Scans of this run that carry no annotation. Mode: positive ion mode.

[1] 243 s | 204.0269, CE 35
m/z	相対強度
163.092	100
180.965	30

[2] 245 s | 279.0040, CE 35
m/z	相対強度
149.079	25
167.117	7
193.062	10
201.198	9
204.912	91
221.165	7
235.127	16
237.954	100
260.966	27
263.146	8

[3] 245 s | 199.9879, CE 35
m/z	相対強度
74.160	5
158.943	100

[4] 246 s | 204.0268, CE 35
m/z	相対強度
163.001	100
181.014	26

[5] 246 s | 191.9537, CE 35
m/z	相対強度
176.925	100

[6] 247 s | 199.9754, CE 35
m/z	相対強度
155.025	8
158.013	17
159.024	100
160.031	12

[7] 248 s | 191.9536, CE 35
m/z	相対強度
176.980	100

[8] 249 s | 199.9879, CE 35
m/z	相対強度
74.104	5
155.020	7
158.013	17
159.019	100
160.030	9

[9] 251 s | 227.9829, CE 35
m/z	相対強度
187.020	100

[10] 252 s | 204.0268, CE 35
m/z	相対強度
158.044	5
159.111	8
161.099	5
163.069	100
164.115	8
177.062	6
180.958	23
185.028	4
186.994	13
189.965	24

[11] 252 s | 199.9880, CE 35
m/z	相対強度
158.961	100

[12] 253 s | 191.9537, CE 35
m/z	相対強度
176.990	100

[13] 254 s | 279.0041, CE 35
m/z	相対強度
149.134	25
167.136	5
193.054	10
201.096	14
204.871	97
221.118	6
235.060	13
238.013	100
261.083	30
262.877	7

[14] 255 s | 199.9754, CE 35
m/z	相対強度
155.101	4
158.006	16
158.959	100
159.974	9

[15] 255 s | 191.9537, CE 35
m/z	相対強度
176.990	100

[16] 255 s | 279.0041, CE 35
m/z	相対強度
149.105	24
167.022	8
193.126	11
201.191	8
204.921	100
235.268	11
237.202	19
238.045	89
253.111	9
260.931	26

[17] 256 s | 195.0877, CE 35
m/z	相対強度
138.111	33
139.092	100
152.151	6
154.969	92
178.098	20

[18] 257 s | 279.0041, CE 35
m/z	相対強度
149.146	22
167.115	8
204.894	68
235.176	8
237.112	28
237.972	100
238.953	11
255.728	10
260.898	24
261.870	7

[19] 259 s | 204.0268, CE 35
m/z	相対強度
163.028	100
180.930	28

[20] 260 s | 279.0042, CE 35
m/z	相対強度
149.048	18
167.122	7
204.950	59
205.884	6
235.137	7
237.124	29
237.945	100
238.931	10
259.870	6
260.883	23

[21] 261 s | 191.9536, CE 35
m/z	相対強度
176.967	100

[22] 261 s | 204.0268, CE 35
m/z	相対強度
163.008	100
181.003	25

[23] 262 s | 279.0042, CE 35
m/z	相対強度
149.029	14
167.049	9
204.892	48
235.136	5
237.774	100
238.942	10
252.008	5
255.799	8
260.154	5
260.954	23

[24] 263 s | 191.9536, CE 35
m/z	相対強度
176.986	100

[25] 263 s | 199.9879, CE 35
m/z	相対強度
158.959	100

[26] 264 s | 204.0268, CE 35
m/z	相対強度
163.076	100
180.973	26

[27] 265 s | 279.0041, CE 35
m/z	相対強度
149.049	17
167.138	8
204.912	59
235.106	6
237.034	29
237.885	100
238.936	11
251.946	6
260.871	26
263.067	6

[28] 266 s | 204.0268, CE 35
m/z	相対強度
163.023	100
181.042	28

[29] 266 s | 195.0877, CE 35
m/z	相対強度
138.133	36
139.063	100
152.087	7
154.918	98
177.999	24
179.109	5

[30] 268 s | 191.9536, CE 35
m/z	相対強度
176.982	100

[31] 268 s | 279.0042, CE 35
m/z	相対強度
149.122	29
167.136	10
193.092	6
201.199	9
205.043	74
234.915	13
237.956	100
260.950	30
262.999	6
264.018	5

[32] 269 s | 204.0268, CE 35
m/z	相対強度
163.030	100
181.036	26

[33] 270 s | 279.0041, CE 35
m/z	相対強度
149.171	23
167.009	8
193.118	8
201.049	14
205.139	79
221.159	8
235.101	14
237.828	100
260.863	24
263.070	6

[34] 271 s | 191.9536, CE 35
m/z	相対強度
176.953	100

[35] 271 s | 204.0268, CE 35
m/z	相対強度
163.065	100
181.032	25

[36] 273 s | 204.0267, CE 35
m/z	相対強度
163.086	100
181.014	29

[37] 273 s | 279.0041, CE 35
m/z	相対強度
149.145	23
167.123	8
193.093	7
201.176	7
204.898	82
235.018	13
237.952	100
255.752	10
261.049	25
263.074	6

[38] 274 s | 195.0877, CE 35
m/z	相対強度
138.100	32
139.115	89
155.040	100
173.011	4
178.078	23
179.098	7

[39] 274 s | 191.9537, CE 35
m/z	相対強度
176.950	100

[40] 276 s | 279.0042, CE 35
m/z	相対強度
149.144	25
167.077	6
192.975	10
201.137	6
204.890	100
221.051	10
235.096	7
237.298	11
237.924	97
260.907	28

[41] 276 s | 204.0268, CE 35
m/z	相対強度
163.025	100
181.007	26

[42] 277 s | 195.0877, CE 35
m/z	相対強度
138.082	32
139.121	82
155.000	100
172.988	6
178.097	19
179.078	5

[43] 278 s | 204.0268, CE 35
m/z	相対強度
162.993	100
181.013	26

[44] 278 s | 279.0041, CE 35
m/z	相対強度
149.044	22
167.209	9
193.116	7
201.123	10
204.959	96
235.059	17
237.850	100
255.285	8
255.911	7
260.960	22

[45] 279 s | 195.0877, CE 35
m/z	相対強度
138.167	26
139.092	83
154.930	100
160.019	9
178.076	24
179.031	5

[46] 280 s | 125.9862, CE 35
m/z	相対強度
84.955	100

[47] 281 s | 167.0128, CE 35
m/z	相対強度
125.974	100

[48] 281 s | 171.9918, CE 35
m/z	相対強度
73.059	4
89.059	28
125.969	100
131.063	52
154.165	4
154.994	5

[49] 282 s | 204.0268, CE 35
m/z	相対強度
163.017	100
181.015	24

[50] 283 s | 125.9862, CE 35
m/z	相対強度
85.052	100

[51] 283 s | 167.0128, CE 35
m/z	相対強度
125.954	100

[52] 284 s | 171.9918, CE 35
m/z	相対強度
72.092	6
89.017	36
125.972	100
130.945	72
143.858	4
148.991	4
155.187	7
160.155	4

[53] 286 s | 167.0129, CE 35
m/z	相対強度
125.982	100
149.075	7

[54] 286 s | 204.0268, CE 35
m/z	相対強度
163.048	100
180.938	27

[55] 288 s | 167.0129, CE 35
m/z	相対強度
125.949	100
127.065	5
149.079	14

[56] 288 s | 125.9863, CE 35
m/z	相対強度
84.944	100

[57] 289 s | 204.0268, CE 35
m/z	相対強度
163.000	100
180.964	29

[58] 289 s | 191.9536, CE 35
m/z	相対強度
176.999	100

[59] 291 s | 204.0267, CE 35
m/z	相対強度
163.013	100
180.997	26

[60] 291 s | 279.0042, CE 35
m/z	相対強度
149.029	30
167.049	8
193.057	10
201.226	9
204.973	95
235.162	15
236.821	5
237.909	100
260.844	24
264.165	6

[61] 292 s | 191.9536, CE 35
m/z	相対強度
176.952	100

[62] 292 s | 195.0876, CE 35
m/z	相対強度
138.099	32
139.089	95
152.079	6
154.989	100
178.044	23
179.116	6

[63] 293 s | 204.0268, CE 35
m/z	相対強度
163.020	100
180.961	27

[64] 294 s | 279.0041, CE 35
m/z	相対強度
149.153	23
167.092	8
201.186	6
204.973	89
221.194	10
235.099	21
237.935	100
255.793	7
260.964	23
263.147	7

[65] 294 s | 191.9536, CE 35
m/z	相対強度
176.951	100

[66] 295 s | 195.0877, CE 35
m/z	相対強度
138.105	34
139.179	89
152.072	4
154.958	100
173.066	5
178.084	27
179.103	6

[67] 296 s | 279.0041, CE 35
m/z	相対強度
149.051	21
167.028	12
193.108	8
201.115	9
204.882	92
221.164	8
235.116	15
238.020	100
260.921	30
263.110	8

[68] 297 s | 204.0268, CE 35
m/z	相対強度
163.003	100
181.028	27

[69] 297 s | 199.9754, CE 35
m/z	相対強度
74.068	8
159.005	100

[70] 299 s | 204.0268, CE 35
m/z	相対強度
163.026	100
180.944	29

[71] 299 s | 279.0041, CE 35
m/z	相対強度
149.151	22
167.124	9
193.179	9
201.027	9
204.944	87
221.035	6
235.215	7
237.847	100
255.721	10
260.934	29

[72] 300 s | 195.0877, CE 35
m/z	相対強度
138.120	41
139.175	100
154.940	100
173.070	7
177.998	21
179.162	10

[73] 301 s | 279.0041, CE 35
m/z	相対強度
149.029	27
193.113	10
201.162	8
204.897	94
221.133	9
235.172	16
236.768	8
237.916	100
260.861	28
263.114	9

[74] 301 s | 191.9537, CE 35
m/z	相対強度
176.976	100

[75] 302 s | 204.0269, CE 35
m/z	相対強度
163.021	100
181.041	27

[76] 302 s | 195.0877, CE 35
m/z	相対強度
138.092	32
139.101	81
152.143	5
155.067	100
172.968	5
178.052	17
179.065	5

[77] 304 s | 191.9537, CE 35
m/z	相対強度
176.930	100

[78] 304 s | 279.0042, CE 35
m/z	相対強度
149.108	16
193.038	7
201.195	6
204.844	61
221.127	8
235.130	7
237.868	100
255.745	7
260.903	25
263.009	7

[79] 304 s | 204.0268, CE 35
m/z	相対強度
163.016	100
180.918	26

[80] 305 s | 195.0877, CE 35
m/z	相対強度
138.121	32
139.184	98
151.991	7
154.916	100
173.067	4
177.960	20
179.038	8

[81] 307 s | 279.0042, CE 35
m/z	相対強度
149.000	20
167.134	8
201.215	8
204.974	82
221.062	7
235.068	11
237.854	100
252.955	6
260.966	28
263.070	6

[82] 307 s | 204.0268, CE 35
m/z	相対強度
163.038	100
180.881	23

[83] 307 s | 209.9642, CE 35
m/z	相対強度
129.992	6
168.910	28
186.985	4
191.905	100
192.996	8
194.054	47
195.180	5

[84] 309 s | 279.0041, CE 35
m/z	相対強度
149.137	29
193.159	9
201.062	9
204.897	91
220.951	7
235.056	10
237.892	100
255.725	14
261.004	33
263.097	7

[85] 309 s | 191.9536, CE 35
m/z	相対強度
176.927	100

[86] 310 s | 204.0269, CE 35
m/z	相対強度
163.007	100
180.997	24

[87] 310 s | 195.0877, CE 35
m/z	相対強度
138.122	32
139.103	100
152.097	6
154.934	100
172.911	4
178.026	27
179.075	5

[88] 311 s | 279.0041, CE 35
m/z	相対強度
149.159	17
166.957	7
204.959	53
235.117	7
237.045	20
237.907	100
238.938	11
251.734	9
260.123	6
260.955	23

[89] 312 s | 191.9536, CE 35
m/z	相対強度
176.967	100

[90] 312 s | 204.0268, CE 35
m/z	相対強度
163.100	100
181.004	28

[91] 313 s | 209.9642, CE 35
m/z	相対強度
130.092	5
168.070	4
169.050	25
187.015	6
191.958	100
193.164	12
194.030	43
209.964	11

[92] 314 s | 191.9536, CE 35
m/z	相対強度
176.961	100

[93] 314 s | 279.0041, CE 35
m/z	相対強度
149.121	20
166.982	6
193.129	6
201.108	5
204.910	74
221.030	6
235.119	12
237.982	100
255.720	9
261.136	25

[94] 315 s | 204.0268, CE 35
m/z	相対強度
163.023	100
180.930	28
186.996	4

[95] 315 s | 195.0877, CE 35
m/z	相対強度
138.138	31
139.131	100
152.127	7
154.948	100
173.037	4
178.130	21
179.134	5

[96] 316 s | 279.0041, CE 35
m/z	相対強度
149.034	19
167.073	9
204.900	57
235.141	5
237.060	22
237.946	100
239.022	9
255.710	9
260.133	6
260.943	26

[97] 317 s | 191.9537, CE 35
m/z	相対強度
176.931	100

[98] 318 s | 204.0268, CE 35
m/z	相対強度
162.998	100
181.049	28

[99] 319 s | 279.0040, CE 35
m/z	相対強度
149.120	25
167.071	7
193.137	9
201.095	8
204.933	86
235.202	15
237.937	100
253.080	7
255.719	10
261.077	29

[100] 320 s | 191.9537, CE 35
m/z	相対強度
176.915	100

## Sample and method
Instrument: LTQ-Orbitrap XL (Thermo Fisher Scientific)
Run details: a blank or control run
Project: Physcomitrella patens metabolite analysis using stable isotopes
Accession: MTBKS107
